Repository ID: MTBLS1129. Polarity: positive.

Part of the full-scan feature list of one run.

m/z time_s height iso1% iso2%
914.295 226 1.4e4 - -
255.942 226 1.4e4 - -
913.894 226 1.2e4 - -
272.933 226 1.0e4 - -
914.490 226 9.8e3 - -
165.045 226 7.8e3 - -
913.695 226 5.1e3 - -
768.075 226 4.4e3 118 -
861.758 226 4.0e3 115 -
761.749 227 1.4e4 112 -
761.583 227 1.1e4 173 -
82.014 227 8.2e3 - -
914.687 227 5.3e3 - -
768.232 227 4.4e3 - -
90.526 227 4.4e3 - -
385.145 227 1.4e4 16 -
401.113 228 3.7e3 - -
236.999 228 6.8e3 - -
818.722 228 4.1e3 108 -
808.583 229 3.7e3 58 -
112.977 229 1.7e4 - -
204.175 229 5.8e3 - -
440.262 229 4.2e3 - -
844.250 229 5.1e3 - -
218.974 229 4.6e3 - -
871.975 230 9.3e3 53 -
844.452 230 3.6e3 - -
347.084 230 9.6e3 - -
398.760 230 5.6e3 53 -
315.177 230 4.6e3 - -
871.728 230 4.5e3 166 -
282.903 230 4.1e3 - -
290.945 230 5.4e3 - -
218.148 230 6.0e3 - -
126.990 231 5.4e3 - -
361.198 231 4.4e3 - -
785.043 231 7.5e3 137 -
478.328 231 4.2e3 - -
754.524 231 3.6e3 - -
648.848 232 1.1e4 - -
778.214 232 7.3e3 - -
778.618 232 6.4e3 - -
353.231 232 6.1e3 - -
273.951 232 4.3e3 - -
648.519 232 4.0e3 - -
648.684 232 9.6e3 91 -
778.417 232 7.8e3 - -
399.770 232 6.6e3 - -
649.182 232 6.4e3 - -
256.954 232 3.7e3 - -
393.224 232 4.5e3 - -
412.777 232 4.3e3 - -
778.810 232 4.2e3 - -
758.567 233 1.5e4 43 -
784.583 233 5.6e3 - -
257.975 233 4.7e3 - -
255.010 234 4.0e3 - -
943.702 234 5.0e3 - -
951.090 234 3.6e3 - -
786.598 234 1.6e4 - -
786.428 234 6.4e3 77 -
943.510 234 5.6e3 - -
943.906 234 3.9e3 - -
786.257 235 3.7e3 132 -
407.135 235 1.7e4 - -
890.785 235 7.7e3 - -
409.135 235 6.0e3 - -
780.550 235 5.9e3 - -
950.169 235 8.7e3 - -
429.118 235 5.2e3 - -
890.974 236 7.8e3 - -
783.570 236 4.4e3 - -
760.584 236 2.0e4 - -
873.236 236 5.1e3 - -
808.581 237 8.2e3 45 -
784.580 237 6.2e3 - -
883.405 237 6.6e3 - -
761.587 237 8.6e3 - -
215.092 238 4.3e3 - -
838.738 238 4.1e3 - -
942.499 238 4.9e3 - -
890.772 238 9.2e3 - -
841.392 238 9.1e3 - -
883.285 238 6.4e3 - -
831.678 238 3.6e3 - -
797.057 239 9.5e3 - -
782.563 239 9.4e3 - -
956.360 239 3.9e3 - -
412.778 239 4.5e3 - -
836.939 240 3.9e3 - -
956.220 240 4.2e3 - -
836.817 240 4.0e3 - -
841.679 240 3.6e3 - -
757.356 241 6.6e3 - -
316.052 241 1.6e4 - -
188.916 241 1.4e4 - -
318.875 241 1.2e4 - -
273.954 241 9.3e3 - -
785.586 241 3.6e3 - -
787.598 242 7.5e3 - -
808.575 243 6.6e3 - -
237.002 243 5.6e3 - -
255.942 244 9.6e3 - -
512.197 244 9.9e3 - -
846.944 244 7.6e3 - -
787.604 244 6.1e3 - -
846.957 244 6.9e3 78 -
846.777 244 4.3e3 159 -
846.789 245 4.8e3 144 -
788.612 245 6.4e3 - -
948.807 245 7.0e3 - -
658.252 246 4.3e3 - -
810.592 246 5.6e3 56 -
805.438 246 3.9e3 - -
236.999 247 5.5e3 - -
296.116 248 9.8e3 - -
299.109 248 7.0e3 - -
366.138 248 5.3e3 - -
761.580 248 5.1e3 - -
218.148 248 4.4e3 - -
255.942 249 9.9e3 - -
126.991 250 4.6e3 - -
808.575 250 4.4e3 - -
239.966 250 7.0e3 - -
375.232 250 6.2e3 - -
810.600 250 5.3e3 - -
368.240 251 7.1e3 - -
213.144 252 1.1e4 - -
357.136 252 5.5e3 - -
165.045 253 7.3e3 - -
487.152 253 4.5e3 - -
447.108 253 9.7e3 - -
409.151 253 5.1e3 - -
206.036 253 4.1e3 - -
261.110 254 6.6e3 - -
266.170 254 6.6e3 - -
226.178 254 6.0e3 - -
758.566 254 5.0e3 56 -
256.958 254 3.7e3 - -
307.182 254 3.6e3 - -
356.073 255 4.1e3 - -
126.989 255 4.5e3 - -
247.244 256 1.9e4 - -
292.069 256 4.9e3 - -
439.162 256 4.3e3 - -
292.073 257 5.3e3 - -
126.995 257 4.5e3 - -
290.072 257 1.1e4 - -
202.215 257 9.6e3 - -
851.620 257 4.7e3 - -
219.899 257 3.9e3 - -
218.151 258 6.0e3 - -
282.907 258 4.0e3 - -
851.790 258 3.7e3 - -
218.974 258 3.5e3 - -
369.192 259 3.8e3 - -
255.942 259 1.1e4 - -
353.229 259 6.8e3 - -
165.048 259 6.7e3 - -
369.198 259 4.2e3 - -
219.174 259 4.5e3 - -
236.999 259 6.2e3 - -
262.236 260 1.6e4 - -
199.187 261 1.2e4 - -
218.148 261 5.7e3 - -
273.955 261 3.6e3 - -
255.945 262 1.2e4 - -
761.590 262 3.6e3 - -
90.507 262 3.7e3 - -
218.974 262 3.7e3 - -
226.215 263 4.1e3 - -
585.268 264 9.5e3 38 -
323.080 264 3.6e3 - -
245.135 264 4.2e3 - -
163.074 264 3.7e3 - -
246.151 264 1.1e4 - -
218.148 264 5.8e3 - -
282.903 265 3.9e3 - -
104.008 265 4.3e3 - -
181.086 265 7.2e3 - -
400.357 265 5.7e3 - -
126.990 265 5.4e3 - -
290.945 265 4.2e3 - -
167.547 265 4.0e3 - -
255.945 266 1.2e4 - -
210.184 266 5.3e3 - -
90.526 266 3.7e3 - -
218.151 266 6.1e3 - -
236.999 267 6.8e3 - -
165.045 268 7.6e3 - -
218.148 268 5.9e3 - -
177.951 269 5.4e3 - -
786.604 269 5.5e3 - -
219.899 270 4.1e3 - -
241.977 271 2.4e4 - -
362.884 271 2.3e4 - -
198.938 271 1.9e4 - -
316.052 271 1.6e4 - -
188.917 271 1.4e4 - -
318.876 271 1.3e4 - -
